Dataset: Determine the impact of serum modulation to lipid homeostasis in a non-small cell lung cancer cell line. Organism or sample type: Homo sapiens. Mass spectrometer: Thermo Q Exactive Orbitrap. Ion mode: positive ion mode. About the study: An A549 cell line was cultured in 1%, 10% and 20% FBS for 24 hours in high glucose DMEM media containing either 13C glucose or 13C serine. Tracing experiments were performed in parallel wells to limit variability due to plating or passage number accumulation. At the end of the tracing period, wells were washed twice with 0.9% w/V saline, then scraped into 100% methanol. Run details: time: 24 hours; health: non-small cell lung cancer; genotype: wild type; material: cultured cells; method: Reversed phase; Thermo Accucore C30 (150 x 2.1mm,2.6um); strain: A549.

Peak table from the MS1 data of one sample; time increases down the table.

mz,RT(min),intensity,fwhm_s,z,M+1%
332.320,19.59,1.5e5,5,-,-
549.416,19.59,9.8e4,15,-,-
719.543,19.59,7.2e4,9,-,-
1209.309,19.59,7.1e4,3,-,-
364.233,19.59,6.1e4,14,-,-
491.374,19.59,6.0e4,30,-,-
776.649,19.61,6.4e4,8,-,-
715.591,19.62,6.8e4,6,-,-
892.243,19.63,1.2e5,6,1,89
575.257,19.65,6.0e4,13,-,-
780.591,19.66,1.0e5,7,-,-
771.632,19.66,6.8e4,6,-,-
783.600,19.67,7.6e4,6,-,-
390.111,19.69,6.5e4,8,-,-
603.521,19.69,6.1e4,5,-,-
505.422,19.70,1.2e5,12,1,42
310.310,19.70,9.9e4,11,-,-
755.578,19.70,9.3e4,6,-,-
582.592,19.70,8.3e4,11,-,-
483.441,19.71,8.1e4,7,-,-
500.468,19.71,8.0e4,10,-,-
734.738,19.71,6.2e4,7,-,-
800.674,19.72,1.1e5,13,-,-
1144.345,19.72,9.4e4,6,-,-
282.279,19.72,8.7e4,11,-,-
666.687,19.72,6.7e4,6,-,-
360.150,19.72,6.3e4,88,-,-
1145.347,19.73,1.1e5,4,1,87
829.679,19.73,8.7e4,13,1,65
761.653,19.73,7.6e4,14,-,-
799.670,19.75,2.8e5,12,-,-
712.608,19.76,9.5e4,48,-,-
694.706,19.78,1.5e5,9,1,45
480.513,19.79,9.5e4,6,-,-
550.538,19.79,1.4e5,19,-,-
798.601,19.79,7.2e4,7,-,-
516.292,19.79,6.7e4,21,-,-
578.437,19.79,6.2e4,19,-,-
475.462,19.80,1.1e5,28,-,-
506.528,19.80,1.1e5,5,-,-
493.459,19.80,1.0e5,21,-,-
322.295,19.80,8.4e4,27,-,-
283.030,19.80,7.0e4,31,-,-
803.635,19.81,1.0e5,17,1,71
596.378,19.81,6.4e4,10,-,-
718.385,19.81,6.2e4,19,-,-
1262.390,19.82,2.9e5,4,1,89
957.269,19.82,1.2e5,5,-,-
401.075,19.82,9.2e4,16,-,-
922.770,19.82,7.9e4,9,-,-
733.556,19.82,7.0e4,9,-,-
285.009,19.82,6.8e4,21,-,-
346.222,19.82,6.3e4,15,-,-
376.233,19.82,6.1e4,37,-,-
947.282,19.83,1.6e5,6,1,86
958.268,19.83,1.2e5,5,1,82
892.236,19.83,8.3e4,3,-,-
614.179,19.83,8.1e4,53,-,-
597.332,19.83,7.9e4,105,-,-
607.391,19.83,7.5e4,6,-,-
933.267,19.83,7.2e4,3,-,-
449.432,19.83,7.0e4,30,-,-
321.315,19.83,7.0e4,12,-,-
366.285,19.83,6.7e4,18,-,-
828.647,19.83,6.3e4,7,-,-
889.234,19.84,1.0e5,5,1,81
743.620,19.84,9.9e4,12,-,-
535.502,19.84,8.1e4,36,-,-
600.432,19.84,6.2e4,6,-,-
551.483,19.84,6.0e4,14,-,-
664.696,19.85,2.8e5,8,1,50
752.556,19.85,2.5e5,6,1,56
802.631,19.85,1.8e5,12,-,-
805.643,19.85,1.1e5,14,1,64
647.669,19.85,1.0e5,8,-,-
774.537,19.85,9.4e4,6,-,-
798.635,19.85,8.5e4,21,-,-
972.247,19.85,7.7e4,22,-,-
765.611,19.85,7.5e4,9,-,-
692.727,19.85,7.0e4,3,-,-
851.252,19.85,6.7e4,11,-,-
1280.330,19.86,2.3e5,12,1,75
1129.313,19.86,8.7e4,8,-,-
763.415,19.86,6.6e4,30,-,-
1278.330,19.87,2.0e5,8,1,117
742.618,19.87,1.5e5,13,-,-
425.311,19.87,7.4e4,8,-,-
755.564,19.87,7.0e4,6,-,-
773.654,19.87,6.5e4,6,-,-
240.232,19.87,6.0e4,12,-,-
794.604,19.88,6.7e4,19,-,-
587.311,19.88,6.2e4,9,-,-
267.089,19.88,6.1e4,4,-,-
683.634,19.89,1.7e5,6,-,-
676.532,19.89,9.0e4,5,-,-
364.232,19.89,6.1e4,18,-,-
620.565,19.90,7.1e4,2,-,-
780.590,19.91,1.6e5,6,1,57
595.571,19.91,1.2e5,5,1,54
609.618,19.91,1.2e5,5,-,-
594.505,19.91,1.1e5,5,1,55
602.532,19.91,9.3e4,5,-,-
610.560,19.91,8.5e4,4,-,-
639.576,19.91,6.5e4,7,-,-
313.273,19.92,2.2e5,7,-,-
601.591,19.92,2.1e5,5,1,40
614.573,19.92,2.0e5,8,-,-
632.561,19.92,1.9e5,6,1,36
589.550,19.92,1.8e5,5,-,-
606.546,19.92,1.6e5,6,1,52
626.542,19.92,1.4e5,6,1,65
607.611,19.92,1.4e5,5,1,47
604.540,19.92,1.3e5,6,-,-
605.605,19.92,1.2e5,5,-,-
326.317,19.92,1.0e5,6,-,-
624.534,19.92,8.4e4,4,-,-
592.569,19.92,7.6e4,8,-,-
593.563,19.92,7.2e4,2,-,-
643.599,19.92,7.0e4,4,-,-
328.324,19.92,6.8e4,3,-,-
644.602,19.92,6.0e4,4,-,-
551.503,19.93,2.8e5,6,1,39
621.586,19.93,2.7e5,6,1,63
628.550,19.93,2.6e5,21,1,47
617.511,19.93,2.2e5,6,1,41
316.284,19.93,2.2e5,5,-,-
599.584,19.93,2.1e5,5,1,40
698.592,19.93,2.0e5,12,-,-
597.577,19.93,1.9e5,5,1,53
603.598,19.93,1.6e5,5,-,-
619.579,19.93,1.5e5,6,-,-
580.529,19.93,1.4e5,6,1,47
620.583,19.93,1.4e5,5,-,-
640.588,19.93,1.0e5,5,-,-
634.568,19.93,9.4e4,8,-,-
669.613,19.93,8.4e4,4,-,-
613.630,19.93,7.9e4,4,-,-
625.540,19.93,7.8e4,5,-,-
586.336,19.93,6.3e4,38,-,-
761.589,19.94,2.7e5,15,-,-
646.537,19.94,2.6e5,6,1,37
638.573,19.94,2.3e5,6,-,-
339.289,19.94,1.3e5,6,-,-
631.619,19.94,9.2e4,5,-,-
324.310,19.94,8.6e4,6,-,-
822.638,19.94,8.5e4,8,-,-
643.527,19.94,8.3e4,5,-,-
577.518,19.94,7.7e4,5,-,-
1130.316,19.94,7.6e4,4,-,-
336.326,19.94,6.7e4,32,-,-
380.264,19.94,6.2e4,12,-,-
603.535,19.95,7.0e4,6,-,-
341.305,19.95,6.7e4,38,-,-
648.545,19.96,8.9e4,4,-,-
848.654,19.98,8.4e4,15,-,-
966.262,19.98,8.3e4,5,-,-
967.263,19.99,8.7e4,8,1,96
846.291,20.01,1.9e5,6,1,77
829.680,20.01,6.9e4,8,-,-
672.699,20.01,6.3e4,4,-,-
584.292,20.01,6.1e4,3,-,-
1219.364,20.02,1.1e5,5,1,95
1218.363,20.02,6.9e4,4,-,-
460.275,20.03,6.4e4,9,-,-
493.481,20.03,6.3e4,11,-,-
759.658,20.04,9.3e4,15,-,-
779.653,20.06,1.0e5,18,-,-
838.678,20.06,8.5e4,13,-,-
831.744,20.06,7.1e4,8,-,-
686.573,20.08,2.5e5,6,1,47
751.631,20.08,1.8e5,14,-,-
829.737,20.08,1.4e5,9,-,-
709.649,20.08,6.9e4,4,-,-
538.287,20.08,6.8e4,18,-,-
744.589,20.08,6.2e4,16,-,-
689.198,20.08,6.1e4,4,-,-
837.672,20.09,2.2e5,11,-,-
749.625,20.09,1.3e5,15,-,-
839.680,20.09,1.2e5,10,-,-
262.165,20.09,7.4e4,15,-,-
753.639,20.10,8.3e4,9,-,-
765.678,20.10,6.7e4,8,-,-
824.721,20.11,1.7e5,11,-,-
475.414,20.11,1.7e5,9,-,-
1336.410,20.11,1.7e5,7,1,126
644.493,20.11,6.5e4,39,-,-
664.592,20.11,6.3e4,4,-,-
893.625,20.12,7.4e4,9,1,73
610.624,20.12,6.8e4,6,-,-
844.722,20.12,6.6e4,8,-,-
748.621,20.13,2.7e5,14,-,-
761.665,20.13,1.0e5,13,-,-
419.351,20.13,8.7e4,7,-,-
752.635,20.13,7.1e4,18,-,-
776.644,20.14,1.3e5,13,-,-
553.459,20.14,1.3e5,8,1,48
549.416,20.14,8.5e4,26,-,-
763.671,20.14,8.2e4,16,-,-
832.699,20.14,8.0e4,12,-,-
646.613,20.14,8.0e4,4,-,-
